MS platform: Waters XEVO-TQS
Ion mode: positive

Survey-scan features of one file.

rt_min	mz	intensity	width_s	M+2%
1.89	152.664	1.7e6	15	-
1.89	157.785	1.5e6	6	-
1.89	177.818	1.5e6	16	-
1.89	134.551	1.5e6	8	-
1.90	109.781	3.1e6	36	-
1.90	112.213	2.6e6	26	-
1.90	196.700	2.5e6	15	-
1.90	122.966	2.4e6	12	-
1.90	177.882	1.8e6	20	-
1.90	137.943	1.8e6	12	-
1.90	152.536	1.7e6	7	-
1.92	57.169	2.7e6	80	-
1.92	218.717	2.3e6	41	-
1.92	176.730	2.0e6	18	-
1.92	96.276	2.0e6	15	-
1.92	173.914	1.5e6	7	-
1.94	176.922	2.6e6	36	-
1.94	111.573	2.1e6	9	-
1.96	180.570	3.1e6	9	-
1.96	117.333	2.8e6	44	-
1.96	118.549	2.7e6	10	-
1.96	177.242	2.5e6	11	-
1.96	120.214	2.1e6	8	-
1.96	140.311	1.8e6	18	-
1.96	93.075	1.7e6	15	-
1.96	197.148	1.7e6	9	-
1.97	67.857	3.5e6	25	-
1.97	67.665	2.2e6	6	-
1.97	279.650	2.2e6	13	-
1.97	132.631	2.2e6	24	-
1.97	196.956	2.1e6	43	-
1.97	112.469	2.0e6	15	-
1.97	109.525	2.0e6	21	-
1.97	67.921	1.9e6	8	-
1.97	138.007	1.8e6	9	-
1.97	135.767	1.6e6	13	-
1.99	280.226	3.0e6	17	-
1.99	197.020	2.9e6	49	-
1.99	196.764	2.7e6	27	-
1.99	123.478	2.6e6	108	-
1.99	132.887	2.1e6	29	-
1.99	177.050	2.1e6	32	-
2.01	148.824	3.3e6	63	-
2.01	219.102	2.4e6	60	-
2.01	181.211	2.1e6	11	-
2.01	134.743	1.9e6	12	-
2.01	137.623	1.9e6	21	-
2.01	152.856	1.7e6	18	-
2.01	58.449	1.6e6	5	-
2.02	81.234	2.3e6	6	-
2.02	67.729	2.1e6	21	-
2.02	71.762	1.8e6	14	-
2.02	121.622	1.6e6	9	-
2.02	157.593	1.3e6	8	-
2.04	219.038	2.2e6	45	-
2.04	137.751	1.9e6	10	-
2.04	152.792	1.8e6	7	-
2.04	107.925	1.7e6	15	-
2.04	135.127	1.5e6	5	-
2.06	196.828	2.2e6	19	-
2.06	68.177	1.9e6	8	-
2.06	81.747	1.8e6	12	-
2.06	124.502	1.7e6	11	-
2.06	81.875	1.5e6	7	-
2.07	133.143	4.3e6	11	-
2.07	279.458	3.0e6	75	-
2.07	119.638	2.4e6	12	-
2.07	218.910	2.0e6	29	-
2.07	81.939	1.9e6	16	-
2.07	68.241	1.8e6	6	-
2.07	137.879	1.5e6	10	-
2.07	61.137	1.3e6	16	-
2.09	111.701	2.4e6	38	-
2.09	111.957	2.2e6	62	-
2.09	157.977	2.1e6	17	-
2.09	279.586	2.1e6	18	-
2.09	180.506	2.0e6	39	-
2.09	119.318	1.9e6	5	-
2.09	196.060	1.8e6	8	-
2.09	74.194	1.7e6	12	-
2.09	153.240	1.4e6	26	-
2.11	122.006	2.7e6	18	-
2.11	152.920	2.5e6	11	-
2.11	218.654	2.4e6	6	-
2.11	111.829	2.2e6	21	-
2.11	71.890	2.1e6	6	-
2.11	113.365	2.0e6	5	-
2.11	177.306	1.9e6	19	-
2.11	95.508	1.8e6	21	-
2.11	97.364	1.7e6	11	-
2.11	81.683	1.3e6	5	-
2.12	177.242	2.3e6	75	-
2.12	196.700	2.0e6	24	-
2.12	179.418	2.0e6	28	-
2.12	134.935	1.5e6	18	-
2.14	197.084	2.3e6	32	-
2.14	121.750	2.2e6	27	-
2.14	68.113	1.9e6	7	-
2.14	83.539	1.9e6	34	-
2.14	196.572	1.9e6	11	-
2.16	148.568	3.1e6	50	-
2.16	154.456	2.9e6	32	-
2.16	279.778	2.8e6	26	-
2.16	176.986	2.7e6	90	-
2.16	122.198	2.7e6	11	-
2.16	111.765	2.5e6	26	-
2.16	133.207	2.4e6	10	-
2.16	122.902	2.3e6	31	-
2.16	82.067	2.2e6	46	-
2.16	70.994	1.9e6	13	-
2.16	176.602	1.7e6	11	-
2.16	73.874	1.6e6	11	-
2.16	134.871	1.5e6	7	-
2.17	97.300	2.4e6	13	-
2.17	180.698	2.4e6	38	-
2.17	178.138	2.2e6	22	-
2.17	72.018	2.1e6	10	-
2.17	111.381	1.9e6	11	-
2.17	135.127	1.7e6	7	-
2.17	119.702	1.7e6	9	-
2.19	81.234	2.3e6	15	-
2.19	70.930	2.2e6	14	-
2.19	176.666	2.2e6	24	-
2.19	181.211	2.1e6	8	-
2.19	123.030	1.8e6	8	-
2.21	279.650	2.1e6	7	-
2.21	73.746	1.8e6	40	-
2.21	157.721	1.7e6	9	-
2.21	85.715	1.3e6	11	-
2.22	71.826	2.1e6	7	-
2.22	81.555	2.0e6	6	-
2.22	104.020	1.8e6	12	-
2.22	80.530	1.7e6	8	-
2.22	121.686	1.6e6	4	-
2.22	134.679	1.5e6	13	-
2.22	132.567	1.5e6	13	-
2.22	159.065	1.4e6	8	-
2.24	132.823	2.5e6	17	-
2.24	140.311	2.1e6	10	-
2.24	71.890	2.1e6	13	-
2.24	57.489	2.0e6	8	-
2.26	280.034	2.2e6	18	-
2.26	178.074	2.0e6	15	-
2.26	218.974	1.9e6	45	-
2.26	119.894	1.8e6	6	-
2.26	74.130	1.4e6	9	-
2.27	119.830	2.8e6	64	-
2.27	109.653	2.7e6	34	-
2.27	110.293	2.6e6	33	-
2.27	133.079	2.3e6	31	-
2.27	122.134	2.3e6	10	-
2.27	195.996	2.2e6	7	-
2.27	177.818	2.1e6	18	-
2.27	137.687	2.1e6	9	-
2.27	119.958	2.1e6	15	-
2.27	109.525	2.0e6	14	-
2.27	173.978	1.6e6	8	-
2.27	83.475	1.3e6	8	-
2.29	84.179	2.9e6	15	-
2.29	111.893	2.7e6	36	-
2.29	177.754	1.8e6	11	-
2.31	83.667	2.8e6	30	-
2.31	122.070	2.6e6	82	-
2.31	177.178	2.6e6	162	-
2.31	96.276	2.5e6	46	-
2.31	97.492	2.4e6	24	-
2.31	80.594	2.4e6	27	-
2.31	56.529	2.3e6	25	-
2.31	58.449	2.2e6	12	-
2.31	174.106	2.1e6	20	-
2.31	112.469	1.9e6	16	-
2.31	71.762	1.6e6	6	-
2.31	67.089	1.6e6	7	-
2.32	137.879	2.3e6	20	-
2.32	137.943	2.2e6	16	-
2.32	60.369	2.2e6	23	-
2.32	195.804	2.1e6	22	-
2.32	218.782	2.0e6	20	-
2.32	279.842	1.9e6	81	-
2.32	68.049	1.8e6	20	-
2.34	181.082	2.9e6	18	-
2.34	149.144	2.9e6	133	-
2.34	111.637	2.7e6	9	-
2.34	157.913	2.0e6	7	-
2.34	219.102	1.9e6	11	-
2.36	118.485	3.2e6	8	-
2.36	83.283	2.4e6	17	-
2.36	180.634	2.3e6	30	-
2.36	85.779	1.7e6	12	-
2.37	71.698	2.8e6	18	-
2.37	68.113	2.0e6	15	-
2.37	108.501	2.0e6	10	-
2.37	196.124	1.7e6	21	-
2.37	93.972	1.7e6	9	-
2.37	122.198	1.5e6	15	-
2.37	70.290	1.4e6	8	-
2.37	152.664	1.4e6	6	-
2.39	55.504	3.3e6	20	-
2.39	70.226	3.0e6	26	-
2.39	73.938	2.4e6	14	-
